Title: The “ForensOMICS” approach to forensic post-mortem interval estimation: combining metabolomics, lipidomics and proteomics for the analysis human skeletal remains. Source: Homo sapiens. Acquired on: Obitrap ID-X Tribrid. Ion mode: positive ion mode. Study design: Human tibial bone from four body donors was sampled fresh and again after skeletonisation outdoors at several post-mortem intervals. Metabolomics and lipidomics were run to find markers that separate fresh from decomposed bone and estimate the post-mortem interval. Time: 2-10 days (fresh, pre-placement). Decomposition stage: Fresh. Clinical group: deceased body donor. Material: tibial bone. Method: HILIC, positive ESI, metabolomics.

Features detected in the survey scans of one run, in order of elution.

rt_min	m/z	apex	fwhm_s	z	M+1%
8.54	572.4302	6.5e4	11	-	-
8.54	513.8871	6.0e4	6	-	-
8.55	132.0762	1.4e5	5	-	-
8.56	345.1436	2.4e5	4	-	-
8.56	609.2968	1.3e5	5	1	25
8.57	571.4271	3.0e5	12	-	-
8.57	637.9681	2.1e5	13	2	42
8.57	560.2419	1.4e5	3	1	19
8.57	616.4565	9.2e4	17	-	-
8.57	778.0431	8.3e4	5	-	-
8.57	708.5091	7.3e4	4	-	-
8.57	381.1741	6.8e4	4	-	-
8.57	668.4803	6.1e4	20	-	-
8.58	125.9858	1.8e5	9	-	-
8.58	494.8102	1.1e5	4	-	-
8.58	470.8107	7.0e4	7	-	-
8.59	145.0966	2.8e5	30	1	9
8.59	538.2603	1.8e5	5	1	32
8.59	173.4619	1.6e5	2	-	-
8.59	162.1033	1.5e5	3	-	-
8.59	313.1859	1.4e5	5	-	-
8.59	583.2817	1.3e5	4	1	28
8.59	130.0858	1.3e5	3	-	-
8.59	313.1972	1.2e5	3	-	-
8.59	215.1382	1.1e5	5	-	-
8.59	163.1089	1.1e5	6	-	-
8.59	428.2491	9.6e4	5	-	-
8.59	287.1816	9.1e4	10	-	-
8.59	284.2058	8.4e4	9	-	-
8.59	563.0663	8.0e4	5	3	68
8.59	111.0912	7.8e4	25	-	-
8.59	272.1231	7.6e4	4	-	-
8.59	605.2635	7.5e4	2	-	-
8.59	471.7942	6.6e4	4	-	-
8.59	792.5604	6.5e4	10	-	-
8.59	538.0094	6.5e4	9	-	-
8.59	508.6589	6.4e4	6	-	-
8.59	992.7420	6.3e4	23	-	-
8.59	821.5677	6.3e4	10	2	67
8.59	162.1001	6.2e4	2	-	-
8.59	539.0478	6.2e4	5	-	-
8.59	240.1797	6.1e4	17	-	-
8.59	504.2803	6.1e4	4	-	-
8.59	285.1911	6.1e4	5	-	-
8.59	104.1066	6.0e4	5	-	-
8.59	607.4270	6.0e4	6	-	-
8.62	184.0938	6.3e4	7	-	-
8.63	162.6946	6.1e4	7	-	-
8.65	189.1227	1.9e5	7	1	12
8.65	342.2126	1.2e5	6	-	-
8.66	717.3183	7.5e4	4	1	48
8.66	537.2647	6.3e4	5	-	-
8.67	385.1713	2.6e5	6	1	18
8.67	245.1600	9.8e4	4	-	-
8.67	726.5213	6.8e4	3	-	-
8.68	288.1180	1.1e5	4	-	-
8.68	529.2389	7.4e4	5	-	-
8.69	186.0867	1.2e5	4	-	-
8.69	117.1018	1.1e5	5	-	-
8.69	286.0888	7.4e4	4	-	-
8.69	308.0707	6.9e4	4	-	-
8.69	264.1069	6.5e4	4	-	-
8.69	310.0999	5.8e4	4	-	-
8.70	113.1069	1.1e5	6	-	-
8.70	100.0753	9.8e4	4	-	-
8.70	209.1026	7.2e4	4	-	-
8.71	239.0630	9.9e4	3	-	-
8.71	217.0811	7.7e4	3	-	-
8.71	159.1123	6.9e4	6	-	-
8.72	115.0861	2.6e5	5	-	-
8.72	320.1706	1.9e5	5	1	18
8.72	261.0449	8.6e4	4	-	-
8.72	139.1225	6.4e4	17	-	-
8.72	144.1014	6.1e4	4	-	-
8.73	383.2284	1.2e5	8	-	-
8.73	350.1791	8.5e4	5	-	-
8.73	328.1966	7.3e4	4	-	-
8.76	130.1586	3.5e5	9	-	-
8.76	237.0862	2.4e5	7	1	16
8.76	339.2019	2.0e5	6	1	18
8.76	356.2284	1.1e5	6	1	16
8.76	538.2605	1.0e5	4	1	22
8.76	384.2344	7.7e4	5	-	-
8.76	188.1387	7.6e4	4	-	-
8.76	442.2765	6.4e4	5	-	-
8.76	423.1845	6.3e4	4	-	-
8.76	138.0545	1.9e5	5	-	-
8.76	526.3081	7.1e4	6	-	-
8.76	501.3023	5.8e4	4	-	-
8.79	422.1641	1.8e5	4	1	19
8.79	186.0867	1.7e5	4	-	-
8.79	257.1600	1.5e5	4	1	13
8.79	425.2500	8.9e4	6	-	-
8.80	133.0313	2.2e5	6	-	-
8.80	175.1184	1.7e5	5	-	-
8.80	400.1821	1.6e5	5	1	26
8.80	447.2320	1.5e5	6	-	-
8.80	313.1973	1.2e5	4	-	-
8.80	260.1596	1.0e5	3	-	-
8.80	304.1317	8.4e4	4	-	-
8.80	387.2234	7.4e4	5	-	-
8.80	475.2265	6.6e4	3	-	-
8.80	338.1790	6.1e4	6	-	-
8.81	117.1381	2.4e5	8	-	-
8.81	126.0545	2.1e5	17	-	-
8.81	259.1755	8.0e4	5	-	-
8.81	194.0216	7.8e4	6	-	-
8.81	169.1693	6.0e4	16	-	-
8.84	242.1491	1.6e5	5	-	-
8.85	228.1447	4.0e5	4	1	9
8.86	272.1595	3.8e5	4	1	15
8.86	279.1418	2.2e5	6	-	-
8.86	223.1069	1.9e5	3	-	-
8.86	117.1382	1.8e5	6	-	-
8.86	429.2557	8.5e4	7	1	32
8.86	196.1801	7.3e4	5	-	-
8.88	281.9036	1.7e5	6	-	-
8.88	216.9219	1.4e5	4	-	-
8.88	288.9210	1.2e5	8	-	-
8.88	349.8912	9.0e4	5	-	-
8.88	420.8842	8.4e4	5	-	-
8.89	417.8787	1.1e5	4	-	-
8.89	608.8750	7.4e4	3	-	-
8.89	488.8711	7.4e4	4	-	-
8.89	556.8579	7.0e4	3	-	-
8.89	624.8453	6.6e4	3	-	-
8.89	692.8322	6.5e4	3	-	-
8.89	760.8193	6.5e4	3	-	-
8.89	352.8967	6.3e4	5	-	-
8.90	217.1041	1.3e5	10	-	-
8.90	437.2349	1.0e5	13	-	-
8.90	349.1826	1.0e5	11	-	-
8.90	305.1562	8.5e4	11	-	-
8.90	481.2609	8.1e4	11	-	-
8.90	621.8397	8.0e4	3	-	-
8.90	553.8524	7.6e4	4	-	-
8.90	373.2189	7.1e4	5	-	-
8.90	757.8138	5.9e4	3	-	-
8.91	261.1300	8.6e4	5	-	-
8.92	393.2240	1.2e5	3	-	-
8.92	358.2190	9.7e4	7	-	-
8.92	140.0676	9.2e4	2	-	-
8.92	267.1421	8.7e4	5	-	-
8.92	370.2193	7.5e4	4	-	-
8.92	194.0894	6.1e4	4	-	-
8.93	435.2318	1.3e5	3	1	19
8.93	560.2425	9.6e4	4	1	22
8.93	238.1154	7.0e4	4	-	-
8.94	309.1524	2.4e5	5	1	17
8.94	359.2395	1.5e5	5	-	-
8.94	485.2820	1.1e5	4	-	-
8.94	393.2092	9.3e4	14	-	-
8.94	376.1952	7.4e4	5	-	-
8.94	525.2864	6.6e4	11	-	-
8.95	287.1817	1.7e5	3	-	-
8.95	173.4590	1.7e5	3	-	-
8.95	477.2422	1.3e5	5	1	26
8.95	205.0689	1.2e5	3	-	-
8.95	131.0810	1.1e5	4	-	-
8.96	907.3245	3.4e5	5	2	98
8.96	489.2423	1.1e5	6	1	40
8.96	668.8677	8.0e4	4	-	-
8.96	508.2114	7.1e4	3	-	-
8.96	447.2316	6.7e4	4	-	-
8.97	941.3184	2.8e5	6	2	59
8.97	805.3437	2.6e5	6	2	55
8.97	873.3306	2.5e5	5	2	57
8.97	173.4622	2.4e5	4	-	-
8.97	975.3117	2.2e5	7	2	136
8.97	771.3501	1.8e5	6	1	17
8.97	737.3568	1.5e5	3	-	-
8.97	280.1260	1.0e5	4	-	-
8.97	173.0779	6.9e4	8	-	-
8.97	463.1903	6.4e4	5	-	-
8.98	839.3370	2.6e5	7	2	139
8.98	357.1529	1.3e5	4	-	-
8.98	489.2059	1.2e5	5	-	-
8.99	253.1263	2.9e5	2	-	-
8.99	212.9989	2.1e5	4	-	-
8.99	161.1028	1.7e5	4	-	-
8.99	380.1901	1.7e5	3	-	-
8.99	167.0785	1.6e5	8	-	-
8.99	280.9861	1.2e5	4	-	-
8.99	265.1263	1.2e5	3	-	-
8.99	688.3007	9.9e4	4	-	-
8.99	140.0677	9.8e4	4	-	-
8.99	518.2686	9.8e4	6	-	-
8.99	649.2900	9.7e4	2	-	-
8.99	465.2463	9.1e4	5	2	55
8.99	492.2533	8.5e4	2	-	-
8.99	234.9807	8.4e4	4	-	-
8.99	236.0998	7.8e4	2	-	-
8.99	272.1709	7.8e4	3	-	-
8.99	506.9298	7.8e4	5	-	-
8.99	273.0950	7.7e4	2	-	-
8.99	441.2965	7.2e4	3	-	-
8.99	188.1388	6.3e4	2	-	-
8.99	394.1692	6.2e4	2	-	-
9.00	370.9558	6.9e4	4	-	-
9.00	438.9428	5.9e4	6	-	-
9.01	574.9168	7.9e4	4	-	-
9.02	874.3725	7.7e4	2	-	-
9.02	942.3601	7.1e4	2	-	-
9.02	976.3531	6.0e4	2	-	-
9.02	840.3793	5.9e4	2	-	-
9.03	313.1974	1.0e5	5	-	-
9.04	298.0241	2.3e5	4	-	-
9.04	501.9862	1.7e5	4	1	12
9.04	569.9731	8.5e4	4	-	-
9.04	705.9476	7.9e4	3	-	-
9.04	773.9343	7.5e4	4	-	-
9.04	841.9215	7.0e4	4	-	-
9.04	433.9989	6.4e4	5	-	-
9.05	314.1337	1.7e5	7	1	21
9.05	269.1712	1.4e5	4	-	-
9.05	272.1596	1.0e5	4	-	-
9.05	440.2494	8.7e4	6	-	-
9.05	336.1156	8.3e4	7	-	-
9.05	401.1847	7.5e4	6	-	-
9.05	463.2271	7.2e4	3	-	-
9.05	441.2083	7.1e4	5	-	-
9.05	291.1418	6.6e4	3	-	-
9.05	577.7419	6.1e4	6	-	-
9.06	287.1816	7.2e4	4	-	-
9.07	463.1903	2.1e5	5	1	22
9.07	281.9036	1.6e5	8	-	-
9.07	349.8913	1.1e5	8	-	-
9.07	279.1419	7.1e4	5	-	-
9.07	189.1227	6.7e4	4	-	-
9.08	158.0919	1.4e5	5	-	-
9.08	333.1523	1.3e5	5	-	-
9.08	352.9773	9.5e4	5	-	-
9.08	589.3052	9.4e4	6	1	29
9.08	299.2182	9.1e4	5	-	-
9.08	301.1860	8.6e4	5	-	-
9.08	159.0871	6.1e4	6	-	-
9.09	116.0701	2.6e5	2	-	-
9.10	323.1680	2.3e5	5	1	14
9.10	338.1789	6.3e4	6	-	-
9.11	130.1585	2.8e5	8	-	-
9.11	637.4662	2.7e5	6	2	86
9.11	451.2266	2.7e5	5	1	20
9.11	681.4918	2.7e5	7	1	30
9.11	615.4531	2.6e5	8	-	-
9.11	593.4401	2.3e5	4	-	-
9.11	725.5184	2.0e5	8	-	-
9.11	830.3739	1.9e5	4	-	-
9.11	769.5445	1.8e5	2	1	40
9.11	549.4139	1.7e5	4	2	69
9.11	667.4766	1.4e5	4	-	-
9.11	689.4898	1.4e5	4	-	-
9.11	623.4506	1.4e5	5	2	77
9.11	527.4009	1.3e5	4	1	17
9.11	141.0766	1.3e5	6	-	-
9.11	579.4243	1.3e5	6	-	-
9.11	571.9285	1.2e5	5	-	-
9.11	309.1523	1.2e5	5	-	-
9.11	421.2164	1.2e5	8	-	-
9.11	660.4825	1.0e5	4	-	-
9.11	601.9390	1.0e5	7	-	-
9.11	414.2339	9.8e4	5	-	-
9.11	814.0717	8.6e4	7	-	-
9.11	556.3074	7.7e4	4	-	-
9.11	535.9005	7.4e4	2	-	-
9.11	748.5344	7.4e4	2	-	-
9.11	948.7151	7.3e4	4	-	-
9.11	286.1751	7.1e4	5	-	-
9.11	429.2446	6.8e4	5	-	-
9.11	904.6898	6.7e4	6	1	73
9.11	858.0980	6.5e4	3	-	-
9.11	816.6377	6.3e4	4	-	-
9.11	808.3923	6.3e4	5	-	-
9.11	860.6631	6.1e4	4	-	-
9.11	772.6122	6.0e4	3	-	-
9.13	145.0966	1.8e5	10	-	-
9.13	139.1225	7.5e4	6	-	-
9.14	492.2529	2.2e5	2	1	14
9.14	296.0082	1.4e5	5	-	-
9.14	491.2574	1.2e5	3	-	-
9.14	324.1631	1.1e5	4	-	-
9.14	518.2680	9.5e4	4	-	-
9.14	239.1106	8.3e4	3	-	-
9.14	200.1387	8.2e4	4	-	-
9.14	477.2422	7.9e4	6	-	-
9.14	831.3763	7.4e4	4	-	-
9.14	751.4176	7.2e4	6	-	-
9.14	435.2317	7.1e4	4	-	-
9.14	536.2787	7.1e4	7	-	-
9.14	563.2893	6.9e4	4	-	-
9.14	586.2591	6.5e4	4	-	-
9.14	203.1263	6.5e4	3	-	-
9.14	371.2278	6.2e4	6	-	-
9.14	364.1948	6.0e4	5	-	-
9.15	392.1899	2.9e5	5	-	-
9.15	293.1574	2.0e5	5	-	-
9.17	350.9615	1.1e5	5	-	-
9.17	260.9919	6.2e4	4	-	-
9.18	271.1755	1.9e5	5	-	-
9.18	380.1901	1.4e5	6	1	26
9.18	279.1329	1.2e5	6	1	24
9.18	182.0893	1.2e5	5	-	-
9.18	274.1694	6.6e4	4	-	-
9.19	426.1975	3.5e5	4	1	14
9.19	243.1443	3.3e5	3	1	8
9.19	126.0545	2.4e5	22	1	10
9.19	343.1968	1.7e5	8	-	-
9.19	173.4594	1.6e5	3	-	-
9.19	370.2078	1.4e5	5	-	-
9.19	759.3365	1.3e5	3	-	-
9.19	335.1683	8.7e4	6	-	-
9.19	420.2209	8.2e4	6	-	-
9.19	398.2868	8.0e4	4	-	-
9.19	498.3025	6.9e4	3	-	-
9.19	582.3327	6.8e4	4	-	-
9.19	504.2531	6.6e4	4	-	-
9.19	313.1861	6.5e4	5	-	-
9.19	731.4562	6.1e4	9	-	-
9.19	737.3550	6.0e4	3	-	-
9.19	665.4172	6.0e4	14	-	-
9.20	130.0858	3.5e5	3	-	-
9.20	136.0752	1.8e5	3	1	11
9.21	520.2838	1.2e5	5	-	-
9.21	422.1639	1.2e5	4	-	-
9.22	165.0541	2.8e5	5	1	9
9.22	369.2129	2.3e5	7	-	-
9.22	362.0192	1.8e5	6	1	13
9.24	324.1633	1.4e5	3	-	-
9.24	400.2184	9.5e4	6	1	18
9.24	479.1853	7.4e4	3	-	-
9.24	353.1425	6.6e4	3	-	-
9.24	217.1540	6.4e4	5	-	-
9.25	173.4619	1.1e5	3	-	-
9.25	186.2210	9.7e4	25	-	-
9.25	336.1632	8.2e4	5	-	-
9.25	416.9723	7.6e4	6	-	-
9.26	264.1311	1.1e5	6	-	-
9.26	314.1812	6.3e4	5	-	-
9.27	242.1491	1.3e5	6	-	-
9.29	224.1387	7.0e4	6	-	-
9.30	659.4795	3.1e5	3	-	-
9.30	203.1384	2.9e5	3	-	-
9.30	681.4922	2.8e5	3	2	79
9.30	703.5058	2.8e5	3	2	76
9.30	340.1973	2.5e5	4	1	16
9.30	433.2159	2.3e5	5	1	20
9.30	747.5317	2.1e5	2	2	112
9.30	770.0462	2.1e5	2	-	-
9.30	726.0202	1.9e5	3	2	51
9.30	571.4274	1.9e5	3	-	-
9.30	623.4506	1.8e5	2	-	-
9.30	615.9550	1.7e5	3	-	-
9.30	520.3313	1.7e5	10	-	-
9.30	689.4899	1.6e5	2	-	-
9.30	549.9161	1.5e5	2	-	-
9.30	411.1869	1.5e5	3	1	19
9.30	711.5031	1.4e5	3	2	79
9.30	601.4379	1.4e5	3	1	36
9.30	557.4115	1.4e5	2	2	47
9.30	593.9420	1.4e5	14	-	-
9.30	645.4641	1.4e5	4	1	45
9.30	564.3572	1.3e5	13	-	-
9.30	505.3888	1.1e5	3	-	-
9.30	657.2978	1.1e5	3	-	-
9.30	791.5572	1.1e5	14	2	107
9.30	535.3989	9.9e4	3	-	-
9.30	411.2346	9.7e4	5	-	-
9.30	667.9790	9.6e4	7	-	-
9.30	463.2271	9.1e4	6	-	-
9.30	734.0176	8.7e4	2	2	65
9.30	237.0862	8.4e4	3	-	-
9.30	527.9032	8.3e4	2	2	57
9.30	579.9263	8.1e4	3	-	-
9.30	169.1694	7.5e4	19	-	-
9.30	378.1534	7.4e4	3	-	-
9.30	777.5413	7.3e4	2	2	103
9.30	357.2127	7.3e4	2	-	-
9.30	756.0310	7.2e4	3	2	48
9.30	167.1537	6.9e4	13	-	-
9.30	687.4301	6.9e4	3	-	-
9.30	607.3162	6.8e4	3	-	-
9.30	513.3854	6.8e4	3	-	-
9.30	610.2814	6.8e4	5	1	30
9.30	141.0654	6.7e4	5	-	-
9.30	992.7431	6.5e4	3	-	-
9.30	836.0856	6.4e4	3	2	68
9.30	600.3339	6.4e4	5	-	-
9.30	772.6122	6.3e4	2	-	-
9.30	709.4435	6.3e4	5	2	79
9.30	816.6382	6.2e4	3	1	74
9.32	184.9850	9.7e4	6	-	-
9.32	306.8932	8.6e4	10	-	-
9.32	139.9874	6.3e4	6	-	-
9.34	231.1696	8.2e4	5	-	-
9.35	212.1023	1.3e5	5	1	9
9.36	245.1488	2.6e5	7	1	14
9.37	513.2289	1.5e5	5	1	28
9.37	497.2710	1.5e5	6	-	-
9.37	524.2926	9.9e4	5	-	-
9.37	213.1227	9.1e4	6	-	-
9.37	157.0966	6.4e4	5	-	-
